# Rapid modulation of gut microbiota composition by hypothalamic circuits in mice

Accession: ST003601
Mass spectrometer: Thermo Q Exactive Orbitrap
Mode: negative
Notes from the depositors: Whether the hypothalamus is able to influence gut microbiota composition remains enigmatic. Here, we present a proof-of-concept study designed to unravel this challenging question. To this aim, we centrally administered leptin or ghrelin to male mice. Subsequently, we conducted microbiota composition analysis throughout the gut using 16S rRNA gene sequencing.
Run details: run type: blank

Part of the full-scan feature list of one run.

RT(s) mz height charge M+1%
1407 90.9950 1.1e5 - -
1407 191.9472 5.5e4 - -
1407 145.9963 3.7e4 - -
1407 255.9218 3.6e4 - -
1407 90.9767 3.5e4 - -
1407 114.9353 3.5e4 - -
1407 216.8847 3.0e4 - -
1410 118.9938 3.1e4 - -
1413 138.8613 1.2e5 - -
1413 112.0417 5.4e4 - -
1413 111.0213 3.9e4 - -
1413 163.9094 3.1e4 - -
1417 163.9299 2.7e4 - -
1417 184.8962 2.7e4 - -
1423 330.8989 4.6e4 - -
1423 396.8913 3.8e4 - -
1423 204.9445 2.2e4 - -
1426 340.8601 1.3e5 - -
1426 262.9115 1.2e5 - -
1426 196.9223 7.5e4 - -
1426 199.8910 5.1e4 - -
1426 146.0469 4.5e4 - -
1426 374.8402 4.2e4 - -
1426 143.0724 3.8e4 - -
1426 135.0312 2.8e4 - -
1430 102.9346 1.3e5 - -
1430 148.9400 1.2e5 - -
1430 342.8551 1.1e5 - -
1430 163.9147 7.4e4 - -
1430 390.8410 7.3e4 - -
1430 392.8371 6.8e4 - -
1430 270.9150 6.5e4 - -
1430 190.9503 6.1e4 - -
1430 150.9354 5.1e4 - -
1430 182.9008 4.9e4 - -
1430 338.8593 4.2e4 - -
1430 230.9026 3.9e4 - -
1430 234.9397 3.9e4 - -
1430 136.9110 3.7e4 - -
1430 169.0629 3.4e4 - -
1433 136.8957 8.3e4 - -
1433 388.8414 7.7e4 - -
1433 249.8918 7.4e4 - -
1433 245.9033 6.7e4 - -
1433 94.0121 5.3e4 - -
1433 408.8469 4.8e4 - -
1433 92.9296 4.0e4 - -
1433 376.8355 3.2e4 - -
1436 294.8964 2.0e5 - -
1436 211.9142 1.8e5 - -
1436 268.9194 1.5e5 - -
1436 90.9344 1.1e5 - -
1436 182.9201 9.7e4 - -
1436 91.0158 9.6e4 - -
1436 328.9038 9.2e4 - -
1436 357.8500 6.7e4 - -
1436 206.9452 5.8e4 - -
1436 104.9300 5.3e4 - -
1436 250.8873 5.0e4 - -
1436 165.9099 3.0e4 - -
1436 135.9722 3.0e4 - -
1439 148.9198 1.8e5 - -
1439 277.9062 8.6e4 - -
1439 359.8449 4.8e4 - -
1439 184.9157 4.5e4 - -
1439 150.9174 2.7e4 - -
1443 92.0107 8.3e4 - -
1443 220.8735 7.8e4 - -
1443 91.0221 4.9e4 - -
1443 138.8916 3.4e4 - -
1443 146.0218 2.5e4 - -
1446 229.0059 8.0e4 - -
1446 90.9888 7.9e4 - -
1446 165.9302 5.6e4 - -
1446 279.9015 3.6e4 - -
1446 344.8775 2.8e4 - -
1446 312.9286 2.4e4 - -
1449 174.9570 1.9e5 - -
1449 310.8433 4.3e4 - -
1449 270.9351 3.3e4 - -
1452 117.0571 1.1e5 - -
1452 308.8469 4.8e4 - -
1452 258.9366 3.5e4 - -
1452 129.9375 3.2e4 - -
1452 128.0366 3.1e4 - -
1452 201.8867 2.6e4 - -
1456 127.0161 1.6e5 - -
1456 296.8920 7.3e4 - -
1456 123.0577 3.0e4 - -
1456 267.8767 2.8e4 - -
1459 197.9070 7.1e4 - -
1459 345.8941 4.4e4 - -
1459 129.0319 4.0e4 - -
1459 62.0013 2.3e4 - -
1462 162.8951 2.9e4 - -
1462 88.0129 2.7e4 - -
1465 114.0208 3.4e4 - -
1465 276.9703 3.0e4 - -
1469 101.9821 4.1e4 - -
1469 247.8987 3.2e4 - -
1469 282.9406 2.9e4 - -
1469 264.9340 2.0e4 - -
1472 246.8950 8.1e4 - -
1472 103.0048 3.9e4 - -
1475 91.0172 8.2e4 - -
1475 90.9887 5.7e4 - -
1475 90.9863 5.6e4 - -
1478 138.0318 2.9e4 - -
1478 118.9938 2.4e4 - -
1481 182.9979 1.1e5 - -
1481 61.9901 5.3e4 - -
1488 191.9294 3.2e4 - -
1488 135.0313 3.0e4 - -
1488 289.9018 2.9e4 - -
1488 88.0129 2.5e4 - -
1488 156.0062 1.8e4 - -
1491 263.9545 4.1e4 - -
1491 112.0417 3.6e4 - -
1491 201.8485 2.7e4 - -
1491 61.9754 1.7e4 - -
1494 326.9033 1.2e5 - -
1494 146.9611 7.3e4 - -
1494 95.0260 3.9e4 - -
1494 91.0343 3.0e4 - -
1498 174.0029 1.3e5 - -
1498 90.9969 1.3e5 - -
1498 265.9504 6.8e4 - -
1498 343.8939 6.4e4 - -
1498 238.8585 4.4e4 - -
1498 110.0261 4.4e4 - -
1498 129.9376 3.1e4 - -
1498 62.0013 2.3e4 - -
1501 112.9911 9.1e4 - -
1501 188.9339 8.6e4 - -
1501 102.9497 7.3e4 - -
1501 123.9033 5.0e4 - -
1501 185.8964 3.6e4 - -
1501 128.8793 3.5e4 - -
1501 178.8438 3.0e4 - -
1501 226.9791 2.6e4 - -
1501 306.8464 2.5e4 - -
1501 276.9704 2.2e4 - -
1504 159.0673 2.5e4 - -
1507 270.9349 3.6e4 - -
1507 256.9203 2.3e4 - -
1510 388.8413 3.4e4 - -
1510 127.0526 3.4e4 - -
1510 88.0128 3.0e4 - -
1513 172.9423 3.8e4 - -
1513 120.9006 3.0e4 - -
1513 82.0413 3.0e4 - -
1513 146.9840 2.9e4 - -
1517 182.9216 5.0e4 - -
1517 242.9064 2.8e4 - -
1517 316.9481 2.6e4 - -
1517 196.8938 2.0e4 - -
1520 182.9809 1.1e5 - -
1520 99.0095 6.3e4 - -
1523 115.0050 3.5e4 - -
1523 282.9406 3.1e4 - -
1526 159.9874 5.2e4 - -
1526 84.0097 4.4e4 - -
1526 302.9419 3.3e4 - -
1526 262.8535 3.0e4 - -
1526 160.9725 2.3e4 - -
1530 182.9974 1.3e5 - -
1530 128.0366 3.3e4 - -
1530 163.0259 2.7e4 - -
1533 182.9824 1.6e5 - -
1533 183.0047 4.2e4 - -
1533 134.0372 3.4e4 - -
1533 135.0312 2.9e4 - -
1533 180.9199 2.2e4 - -
1536 248.9603 1.0e5 - -
1536 191.9294 3.7e4 - -
1536 205.9240 3.3e4 - -
1539 316.8745 4.9e4 - -
1539 212.9656 3.7e4 - -
1539 91.0973 3.5e4 - -
1539 226.9793 2.4e4 - -
1543 112.9909 8.7e4 - -
1543 146.9736 7.6e4 - -
1543 223.9126 5.5e4 - -
1543 224.9998 4.4e4 - -
1543 129.9375 4.0e4 - -
1543 112.0416 3.6e4 - -
1543 145.9964 3.3e4 - -
1546 146.9839 4.8e4 - -
1546 276.9707 3.8e4 - -
1546 61.9752 2.6e4 - -
1549 394.8911 3.5e4 - -
1549 196.9475 3.4e4 - -
1549 166.8341 3.3e4 - -
1552 61.9900 6.3e4 - -
1552 238.9321 3.6e4 - -
1552 124.0163 3.5e4 - -
1552 144.9444 3.3e4 - -
1556 239.9454 3.2e4 - -
1556 270.9348 2.7e4 - -
1556 178.9053 2.6e4 - -
